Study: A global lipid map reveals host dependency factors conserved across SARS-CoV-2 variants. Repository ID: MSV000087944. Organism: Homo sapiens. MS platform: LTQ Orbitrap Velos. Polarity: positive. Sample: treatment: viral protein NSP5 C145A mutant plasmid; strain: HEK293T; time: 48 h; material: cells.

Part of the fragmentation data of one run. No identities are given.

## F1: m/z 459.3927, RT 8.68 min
369.3295 134; 417.3260 95; 441.4974 123; 442.3889 1000

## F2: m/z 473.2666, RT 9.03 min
189.0311 72; 191.0235 87; 193.0693 118; 196.7832 79; 205.1624 148; 237.0408 156; 284.0240 83; 315.2910 158; 333.0358 184; 357.1842 79; 367.2562 128; 372.3131 108; 383.3975 100; 388.1044 99; 391.0679 146; 397.1322 144; 405.1564 92; 409.2915 171; 413.2538 260; 415.3625 179; 417.3264 250; 426.8575 83; 431.6776 86; 441.3764 75; 442.3801 199; 454.7368 169; 455.4487 1000; 456.4457 797

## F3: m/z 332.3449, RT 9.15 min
83.1199 110; 91.1083 612; 102.0848 215; 103.1401 359; 119.0224 375; 128.9172 74; 133.1584 991; 136.1627 736; 146.0832 245; 147.0857 324; 151.1306 108; 196.2502 71; 245.0772 155; 247.2585 264; 253.0833 332; 274.2932 75; 276.3459 272; 290.3376 399; 294.7488 37; 304.3397 498; 305.1827 1000

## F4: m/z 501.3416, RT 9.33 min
500.3242 171; 501.3411 1000

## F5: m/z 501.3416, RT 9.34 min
121.1470 167; 161.0356 140; 193.1326 183; 195.0733 165; 203.0741 304; 228.2096 138; 251.1056 344; 283.3487 138; 291.2758 156; 300.2936 136; 309.2422 142; 323.3033 174; 326.1128 169; 357.1626 324; 369.3819 165; 380.1912 218; 407.3700 184; 416.1956 253; 425.3818 137; 433.2221 135; 439.7918 356; 441.5418 459; 443.2522 561; 460.3363 228; 482.5015 1000; 483.4106 845; 484.4592 977; 492.5007 377

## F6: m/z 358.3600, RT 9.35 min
106.1425 441; 130.1699 49; 131.1752 371; 147.0974 68; 172.1803 110; 200.2183 58; 239.1331 139; 268.3268 1000; 269.3176 221; 287.2506 118; 296.7898 551; 300.2262 130; 308.3312 186; 316.2122 212; 326.3101 73; 327.2904 101; 337.8713 49; 341.3326 232

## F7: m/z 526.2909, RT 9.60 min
167.9806 250; 185.9906 32; 465.2378 1000; 483.2493 49; 526.2910 881

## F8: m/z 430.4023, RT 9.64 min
101.1112 122; 115.0694 89; 122.8564 52; 132.0302 64; 148.8829 54; 255.3127 75; 271.0456 77; 282.1577 193; 319.9345 175; 321.0644 51; 330.4057 63; 337.1689 67; 341.9392 437; 343.0226 63; 345.2110 261; 346.1533 49; 359.0900 48; 370.2042 263; 371.1930 84; 372.3914 663; 383.2895 80; 385.2474 119; 386.3406 70; 394.3808 72; 395.2235 89; 405.2880 176; 412.4019 1000; 413.3919 289

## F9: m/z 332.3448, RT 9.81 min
107.1228 149; 121.0851 107; 158.1718 80; 189.0938 202; 200.0107 273; 227.1550 296; 240.2879 1000; 247.0246 258; 250.2279 119; 263.0528 118; 269.2514 454; 271.2654 181; 274.1122 190; 288.1732 383; 289.3340 319; 296.2990 283; 315.1632 112; 318.1657 192

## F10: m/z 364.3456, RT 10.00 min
252.2955 21; 253.3153 93; 254.3025 257; 270.3014 30; 271.3386 218; 272.3023 1000; 290.3249 727; 344.3896 24; 345.3847 175; 346.3567 593

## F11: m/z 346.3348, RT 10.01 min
96.1073 53; 98.1003 41; 107.1325 27; 110.1187 26; 112.1299 33; 121.0809 117; 122.1126 24; 123.1166 30; 129.1289 24; 130.1432 26; 135.1104 97; 136.0946 41; 137.1435 22; 149.1277 59; 150.1376 50; 157.1872 28; 158.1877 51; 164.1753 22; 172.2049 39; 253.3087 117; 254.3074 409; 270.3325 33; 271.3061 312; 272.3311 1000; 289.3086 22; 290.3227 170; 328.3625 115

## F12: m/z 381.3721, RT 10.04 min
108.0697 527; 128.9550 1000; 145.0171 495; 225.0279 556; 279.0842 639; 323.6853 530; 328.6592 499; 348.9442 531; 371.3414 531
